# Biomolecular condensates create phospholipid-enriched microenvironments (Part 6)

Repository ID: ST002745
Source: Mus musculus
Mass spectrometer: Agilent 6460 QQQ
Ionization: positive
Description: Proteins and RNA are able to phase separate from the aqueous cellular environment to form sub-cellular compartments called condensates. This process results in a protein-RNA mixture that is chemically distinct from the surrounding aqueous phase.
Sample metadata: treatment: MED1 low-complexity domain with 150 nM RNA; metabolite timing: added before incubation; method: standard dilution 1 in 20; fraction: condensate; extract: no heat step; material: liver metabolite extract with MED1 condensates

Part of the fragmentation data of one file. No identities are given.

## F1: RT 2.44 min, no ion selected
large: 184.100

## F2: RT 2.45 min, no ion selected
large: 184.100

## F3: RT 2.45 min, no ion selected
large: 346.300

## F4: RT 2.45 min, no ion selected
large: 627.500

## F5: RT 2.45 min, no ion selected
large: 605.600

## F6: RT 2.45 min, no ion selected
large: 649.500

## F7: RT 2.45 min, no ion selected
large: 627.500

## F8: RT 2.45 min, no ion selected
large: 625.500

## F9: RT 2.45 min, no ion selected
large: 623.500

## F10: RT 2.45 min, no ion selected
large: 570.600

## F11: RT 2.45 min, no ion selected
large: 605.600

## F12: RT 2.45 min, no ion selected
large: 603.500
